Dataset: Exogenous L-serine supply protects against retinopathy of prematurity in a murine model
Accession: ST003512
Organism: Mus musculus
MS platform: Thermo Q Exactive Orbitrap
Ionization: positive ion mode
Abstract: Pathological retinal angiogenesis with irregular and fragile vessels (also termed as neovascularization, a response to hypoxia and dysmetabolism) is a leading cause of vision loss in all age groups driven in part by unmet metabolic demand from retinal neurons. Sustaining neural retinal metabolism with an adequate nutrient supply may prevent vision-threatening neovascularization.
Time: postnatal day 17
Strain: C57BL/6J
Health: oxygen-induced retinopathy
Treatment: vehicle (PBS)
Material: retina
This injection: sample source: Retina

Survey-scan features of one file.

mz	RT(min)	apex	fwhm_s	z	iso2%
103.0504	2.15	4.1e4	5	-	-
100.0872	2.15	4.0e4	9	-	-
167.0922	2.15	4.0e4	5	-	-
145.0968	2.15	3.6e4	5	-	-
153.0766	2.15	3.6e4	7	-	-
126.1025	2.15	3.6e4	5	-	-
169.1078	2.15	3.5e4	4	-	-
123.0665	2.15	3.5e4	14	-	-
138.1023	2.15	3.4e4	5	-	-
91.0506	2.15	3.4e4	5	-	-
142.0608	2.15	3.3e4	5	-	-
179.0922	2.15	3.3e4	5	-	-
129.0657	2.15	3.2e4	7	-	-
99.0668	2.15	3.1e4	7	-	-
158.0919	2.15	3.1e4	5	-	-
181.1077	2.15	3.1e4	5	-	-
143.0813	2.15	2.8e4	5	-	-
99.0919	2.15	2.8e4	5	-	-
165.0766	2.15	2.7e4	5	-	-
183.0870	2.15	2.6e4	8	-	-
197.1025	2.15	2.5e4	5	-	-
115.0503	2.15	2.5e4	8	-	-
129.1020	2.15	2.4e4	5	-	-
89.0349	2.15	2.4e4	8	-	-
194.1028	2.15	2.3e4	5	-	-
150.1020	2.15	2.3e4	5	-	-
100.0396	2.15	2.3e4	16	-	-
72.0813	2.20	4.2e4	156	-	-
103.9554	2.26	1.8e5	17	-	-
105.9536	2.26	6.3e4	37	-	-
121.9661	2.28	1.1e5	144	-	-
130.9663	2.28	4.6e4	152	-	-
146.0808	2.30	5.4e4	161	-	-
145.0130	2.30	4.0e4	37	-	-
102.0664	2.41	5.7e4	5	-	-
117.0659	2.41	4.5e4	5	-	-
145.9788	2.44	2.7e4	166	-	-
199.0082	2.46	3.4e4	144	-	-
103.9554	2.48	1.5e5	7	-	-
229.0495	2.50	1.9e5	140	-	-
120.0111	2.50	1.2e5	150	-	-
239.0005	2.50	7.5e4	139	-	-
132.9645	2.50	2.2e4	142	-	-
189.1227	2.59	1.4e5	154	1	-
132.1017	2.59	5.1e4	158	-	-
172.0963	2.59	3.6e4	155	-	-
152.0563	2.59	3.4e4	149	-	-
217.1540	2.59	2.6e4	155	-	-
197.9878	2.61	1.1e5	146	-	-
223.0445	2.64	9.1e4	67	-	-
291.0705	2.66	1.2e5	12	-	-
249.0238	2.66	4.2e4	10	-	-
322.8464	2.66	2.5e4	72	-	-
166.0205	2.66	2.2e4	148	-	-
188.0368	2.68	9.1e4	125	-	-
371.3145	2.70	9.5e4	127	1	-
324.8447	2.70	3.7e4	12	-	-
339.2886	2.70	3.7e4	16	-	-
856.5110	2.70	3.6e4	10	-	-
766.5567	2.70	3.2e4	9	-	-
144.9507	2.70	3.1e4	13	-	-
385.2727	2.72	1.7e5	12	1	-
906.5984	2.72	1.7e5	12	1	23
884.5416	2.72	1.4e5	11	1	15
577.5182	2.72	1.2e5	11	1	-
812.5415	2.72	6.3e4	16	1	-
902.5727	2.72	4.8e4	13	1	-
887.5621	2.72	4.3e4	13	-	-
420.3309	2.72	4.2e4	27	-	-
419.3145	2.72	4.0e4	45	1	-
313.2728	2.72	4.0e4	23	-	-
603.5338	2.72	3.8e4	8	-	-
623.5024	2.72	3.6e4	12	1	-
347.2418	2.72	3.5e4	80	-	-
885.3662	2.72	3.4e4	8	1	-
154.1222	2.72	3.3e4	163	-	-
860.5376	2.72	3.2e4	8	-	-
859.5307	2.72	3.1e4	13	-	-
902.3928	2.72	3.1e4	6	-	-
628.1940	2.72	3.1e4	8	-	-
564.5344	2.72	3.0e4	12	-	-
903.3964	2.72	3.0e4	4	-	-
695.5022	2.72	2.9e4	12	-	-
858.5256	2.72	2.5e4	8	-	-
473.1022	2.74	2.5e5	12	-	-
467.1181	2.74	2.1e5	10	1	64
625.5184	2.74	6.9e4	12	1	-
369.3507	2.74	5.5e4	20	1	-
554.1751	2.74	5.0e4	9	-	-
391.2834	2.74	3.2e4	10	-	-
361.2726	2.74	3.0e4	12	-	-
357.2773	2.74	2.3e4	10	-	-
445.1195	2.74	2.2e4	7	-	-
344.0751	2.76	2.2e5	12	1	47
627.5340	2.76	2.1e5	13	1	10
830.5681	2.76	1.7e5	14	1	-
409.1825	2.76	1.5e5	10	1	-
904.5881	2.76	1.1e5	13	1	-
876.5572	2.76	9.9e4	12	1	-
812.5206	2.76	8.3e4	12	1	-
